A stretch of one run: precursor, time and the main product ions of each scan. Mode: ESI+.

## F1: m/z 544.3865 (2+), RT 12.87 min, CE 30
838.573  21 / 780.530  19 / 722.490  15 / 175.133  34 / 133.086  24 / 117.091  100 / 102.063  20 / 101.060  86 / 89.060  38 / 87.044  25

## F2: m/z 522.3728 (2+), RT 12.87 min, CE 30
852.590  12 / 794.547  21 / 736.506  23 / 678.462  12 / 175.133  34 / 133.086  21 / 117.091  100 / 101.060  13 / 89.060  32 / 87.044  19

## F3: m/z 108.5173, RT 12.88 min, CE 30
92.655  89 / 91.768  100 / 90.970  98 / 72.298  82 / 68.211  96

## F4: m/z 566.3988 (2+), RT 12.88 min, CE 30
824.556  19 / 766.520  17 / 206.057  17 / 175.133  31 / 133.086  46 / 117.091  100 / 115.075  16 / 101.060  30 / 89.060  64 / 87.044  44

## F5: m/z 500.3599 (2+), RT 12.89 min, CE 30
750.521  22 / 692.477  19 / 233.174  14 / 175.133  35 / 133.086  22 / 117.091  100 / 115.075  12 / 101.060  15 / 89.060  30 / 87.044  20

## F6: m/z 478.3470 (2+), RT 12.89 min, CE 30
764.535  11 / 706.497  20 / 648.451  18 / 233.175  12 / 175.133  33 / 133.086  18 / 117.091  100 / 89.060  22 / 87.044  19 / 68.130  10

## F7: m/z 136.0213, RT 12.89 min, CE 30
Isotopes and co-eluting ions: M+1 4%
136.021  100 / 63.171  13 / 53.391  14 / 50.514  13 / 50.252  13 / 50.148  12

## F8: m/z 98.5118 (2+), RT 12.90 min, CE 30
131.974  23 / 116.972  20 / 113.964  44 / 90.948  32 / 87.004  25 / 81.070  36 / 72.938  98 / 57.935  100 / 56.943  52 / 55.935  14

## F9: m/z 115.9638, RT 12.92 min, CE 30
105.823  23 / 98.140  24 / 97.428  44 / 97.422  49 / 91.215  25 / 76.237  24 / 74.677  26 / 68.312  43 / 68.308  100 / 65.236  25

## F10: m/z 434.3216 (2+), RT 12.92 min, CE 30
676.483  15 / 618.441  13 / 417.216  10 / 233.174  16 / 175.133  40 / 120.089  19 / 119.085  29 / 117.091  100 / 89.060  20 / 87.044  10

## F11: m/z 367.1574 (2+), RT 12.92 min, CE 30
335.167  88 / 309.028  39 / 277.904  38 / 97.029  40 / 91.039  100 / 85.028  73 / 73.029  35 / 69.070  35 / 61.029  58 / 59.050  45

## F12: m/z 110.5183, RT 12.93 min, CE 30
97.465  31 / 97.425  50 / 76.251  31 / 69.331  100 / 69.328  35 / 50.993  33

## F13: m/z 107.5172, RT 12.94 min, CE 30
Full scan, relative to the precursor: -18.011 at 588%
62.395  73 / 60.671  100 / 59.015  74

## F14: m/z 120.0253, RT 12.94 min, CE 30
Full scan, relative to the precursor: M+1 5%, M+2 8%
114.566  18 / 97.427  46 / 88.976  15 / 87.834  17 / 79.473  16 / 68.260  100 / 58.586  16

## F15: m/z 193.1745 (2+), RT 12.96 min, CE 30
190.685  7 / 179.177  6 / 170.674  21 / 170.172  100 / 149.023  6 / 135.044  7 / 86.097  9 / 84.081  99 / 71.086  13 / 57.070  31

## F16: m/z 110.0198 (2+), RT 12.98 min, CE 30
172.563  55 / 161.579  62 / 113.727  55 / 103.002  61 / 69.876  100

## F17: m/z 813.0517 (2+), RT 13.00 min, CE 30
821.501  8 / 803.491  14 / 785.480  9 / 447.219  19 / 429.209  25 / 412.201  9 / 411.198  39 / 409.182  7 / 358.282  21 / 357.279  100

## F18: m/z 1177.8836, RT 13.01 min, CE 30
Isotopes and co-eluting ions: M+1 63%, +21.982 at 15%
375.289  16 / 357.278  100 / 339.268  5 / 275.200  4 / 215.179  5 / 175.148  5 / 161.132  6 / 149.132  5 / 147.117  4 / 135.117  5

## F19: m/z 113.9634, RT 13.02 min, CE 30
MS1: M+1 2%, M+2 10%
97.429  100 / 97.422  70 / 96.225  36 / 92.601  28 / 77.188  36 / 66.629  36 / 61.137  30 / 59.310  30 / 51.367  28

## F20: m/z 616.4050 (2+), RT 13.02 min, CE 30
803.491  12 / 447.219  19 / 429.208  25 / 411.198  46 / 358.282  17 / 357.279  100 / 133.086  10 / 117.091  10 / 101.060  33 / 89.060  16

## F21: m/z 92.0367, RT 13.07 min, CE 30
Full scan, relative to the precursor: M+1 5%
90.001  14 / 89.002  100 / 86.941  11 / 79.997  9 / 74.995  9 / 70.910  9 / 65.027  10 / 61.928  8 / 59.931  53 / 52.019  51

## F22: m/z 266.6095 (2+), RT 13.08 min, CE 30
471.158  34 / 296.131  26 / 213.956  45 / 188.924  26 / 97.101  25 / 83.086  50 / 81.070  33 / 69.070  100 / 57.070  25 / 55.055  68

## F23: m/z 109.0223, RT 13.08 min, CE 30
97.460  30 / 97.424  70 / 68.775  100 / 68.771  32 / 51.409  27

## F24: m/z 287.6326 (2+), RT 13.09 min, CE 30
335.167  46 / 287.633  100 / 256.003  51 / 240.099  63 / 184.073  59 / 104.107  30 / 95.085  21 / 86.097  37 / 81.070  26 / 67.055  30

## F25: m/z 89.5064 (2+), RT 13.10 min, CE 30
154.990  19 / 131.974  64 / 115.964  6 / 113.963  100 / 108.958  12 / 98.512  23 / 96.009  15 / 87.004  70 / 72.937  28 / 55.935  5

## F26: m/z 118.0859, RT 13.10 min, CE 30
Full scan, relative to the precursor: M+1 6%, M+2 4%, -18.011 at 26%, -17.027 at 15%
103.533  20 / 97.424  50 / 82.061  17 / 68.516  100 / 59.643  22 / 53.729  21

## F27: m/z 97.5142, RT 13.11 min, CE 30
90.948  50 / 87.004  25 / 72.938  100 / 57.935  10 / 56.943  47 / 55.935  55 / 55.055  5

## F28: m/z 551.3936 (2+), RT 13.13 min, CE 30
852.586  18 / 794.545  16 / 736.500  14 / 233.175  12 / 175.133  35 / 133.086  18 / 117.091  100 / 101.060  13 / 89.060  29 / 87.044  27

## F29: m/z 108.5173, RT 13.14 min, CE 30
97.425  64 / 90.258  14 / 83.481  14 / 81.941  12 / 79.792  11 / 68.128  100

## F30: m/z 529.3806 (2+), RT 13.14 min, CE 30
808.561  20 / 750.520  22 / 692.476  13 / 256.263  16 / 233.175  16 / 175.133  31 / 133.086  20 / 117.091  100 / 89.060  25 / 87.044  24

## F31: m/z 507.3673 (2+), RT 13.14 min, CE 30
822.577  13 / 764.537  18 / 706.495  21 / 233.175  13 / 175.133  35 / 133.086  16 / 117.091  100 / 115.075  11 / 89.060  20 / 87.044  26

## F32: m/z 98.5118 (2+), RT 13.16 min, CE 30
131.974  27 / 116.972  29 / 113.964  38 / 90.948  29 / 87.004  27 / 81.070  21 / 72.938  91 / 68.201  35 / 57.935  100 / 56.943  31

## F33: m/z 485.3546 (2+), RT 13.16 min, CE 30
778.551  13 / 720.510  17 / 662.469  14 / 233.175  16 / 175.133  40 / 133.086  14 / 117.091  100 / 115.075  10 / 89.060  19 / 87.044  24

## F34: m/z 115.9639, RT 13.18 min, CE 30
97.427  76 / 72.156  25 / 68.304  100 / 68.300  63 / 61.420  25 / 51.827  24

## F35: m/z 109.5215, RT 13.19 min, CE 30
70.296  100 / 67.251  94 / 61.017  76 / 57.354  81

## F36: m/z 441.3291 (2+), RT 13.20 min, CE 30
690.495  9 / 632.460  14 / 574.417  8 / 233.174  19 / 175.133  45 / 133.086  14 / 117.091  100 / 115.075  10 / 89.060  15 / 87.044  14

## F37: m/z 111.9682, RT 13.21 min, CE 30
106.711  34 / 97.427  66 / 91.554  38 / 89.793  35 / 87.902  36 / 68.754  62 / 68.750  100 / 58.688  33 / 54.814  39 / 52.348  33

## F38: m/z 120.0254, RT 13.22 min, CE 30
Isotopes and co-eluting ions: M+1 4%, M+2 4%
99.017  12 / 97.425  60 / 91.430  12 / 68.089  100 / 64.152  13 / 51.241  11

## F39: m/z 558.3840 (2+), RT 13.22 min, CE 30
824.554  6 / 766.518  5 / 558.384  3 / 177.112  4 / 175.133  5 / 133.086  8 / 117.091  15 / 101.060  100 / 89.060  14 / 87.044  5

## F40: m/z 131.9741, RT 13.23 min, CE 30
129.131  15 / 115.964  16 / 111.021  21 / 106.015  15 / 98.007  24 / 97.009  100 / 89.002  17 / 88.004  94

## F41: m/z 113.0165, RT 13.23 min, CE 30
97.426  78 / 93.342  22 / 85.451  21 / 74.109  24 / 73.137  25 / 68.120  54 / 68.116  100

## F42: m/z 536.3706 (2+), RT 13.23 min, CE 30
780.532  6 / 722.489  6 / 473.270  4 / 175.133  6 / 133.086  9 / 117.091  16 / 102.063  4 / 101.060  100 / 89.060  11 / 87.044  5

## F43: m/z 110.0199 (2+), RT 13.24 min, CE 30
201.724  63 / 146.228  55 / 120.112  58 / 115.605  57 / 90.572  49 / 69.877  100 / 63.199  56 / 62.097  57

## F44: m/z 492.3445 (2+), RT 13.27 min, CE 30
750.525  4 / 692.477  6 / 634.435  5 / 175.133  5 / 133.086  7 / 117.091  12 / 102.063  4 / 101.060  100 / 89.060  10 / 87.044  3

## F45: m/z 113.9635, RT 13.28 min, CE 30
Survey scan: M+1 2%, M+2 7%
109.460  100 / 86.309  100 / 56.471  97 / 54.438  88

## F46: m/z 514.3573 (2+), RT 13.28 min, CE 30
736.504  6 / 175.132  7 / 133.086  8 / 117.091  24 / 102.063  5 / 101.060  100 / 97.422  5 / 89.060  16 / 87.044  8 / 73.029  5

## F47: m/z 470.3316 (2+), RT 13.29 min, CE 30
706.495  5 / 648.453  7 / 590.410  3 / 175.133  4 / 133.086  4 / 117.091  9 / 102.063  5 / 101.060  100 / 89.060  6 / 87.044  3

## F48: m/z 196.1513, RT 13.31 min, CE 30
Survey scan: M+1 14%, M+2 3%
196.152  13 / 173.136  36 / 114.073  16 / 107.052  16 / 105.073  12 / 93.037  8 / 91.057  100 / 81.070  18 / 79.021  9 / 61.011  5

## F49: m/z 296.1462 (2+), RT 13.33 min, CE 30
330.040  66 / 312.029  38 / 275.633  25 / 256.003  100 / 240.100  25 / 104.107  26 / 95.085  40 / 85.101  31 / 71.086  49 / 57.070  57

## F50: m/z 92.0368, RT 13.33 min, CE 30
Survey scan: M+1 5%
89.002  100 / 59.931  39 / 52.019  51

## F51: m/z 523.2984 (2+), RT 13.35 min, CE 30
550.258  15 / 523.298  34 / 496.340  7 / 494.232  11 / 479.333  8 / 478.329  35 / 184.073  44 / 125.000  7 / 104.107  100 / 86.097  29

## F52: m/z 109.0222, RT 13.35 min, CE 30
97.428  55 / 97.421  37 / 87.958  18 / 85.616  15 / 68.029  100 / 68.025  48 / 62.707  14 / 50.114  14

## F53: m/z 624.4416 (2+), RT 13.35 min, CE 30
940.638  22 / 882.596  21 / 193.050  24 / 175.133  45 / 149.023  25 / 133.086  50 / 117.091  100 / 101.060  35 / 89.060  51 / 87.044  40

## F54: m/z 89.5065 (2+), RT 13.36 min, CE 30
154.990  22 / 131.974  72 / 115.964  7 / 113.964  100 / 108.958  12 / 98.512  24 / 96.009  15 / 87.004  65 / 72.938  28 / 55.935  5

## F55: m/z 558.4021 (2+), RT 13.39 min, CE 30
866.602  16 / 808.562  17 / 750.520  13 / 233.174  15 / 175.133  34 / 133.086  19 / 117.091  100 / 115.075  12 / 89.060  25 / 87.044  30

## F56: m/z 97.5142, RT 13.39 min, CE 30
90.947  37 / 87.004  14 / 72.937  100 / 72.902  6 / 57.935  13 / 56.943  46 / 55.935  40

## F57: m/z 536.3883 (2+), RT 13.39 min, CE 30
822.578  17 / 764.536  18 / 706.493  14 / 233.175  15 / 175.133  38 / 133.086  16 / 117.091  100 / 115.075  15 / 89.060  25 / 87.044  28

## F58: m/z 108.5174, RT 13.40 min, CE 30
97.428  37 / 97.422  46 / 95.740  21 / 95.455  25 / 79.550  23 / 70.438  21 / 68.067  100 / 68.063  62 / 54.836  21

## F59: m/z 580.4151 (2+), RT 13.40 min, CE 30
852.590  18 / 794.543  17 / 233.174  18 / 175.133  41 / 133.086  28 / 117.091  100 / 115.075  17 / 101.060  40 / 89.060  46 / 87.044  28

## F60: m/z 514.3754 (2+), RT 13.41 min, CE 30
778.552  17 / 720.510  16 / 233.175  15 / 175.133  35 / 133.086  15 / 117.091  100 / 115.075  10 / 101.060  10 / 89.060  18 / 87.044  30

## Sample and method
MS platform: Thermo Scientific Q Exactive Plus
Repository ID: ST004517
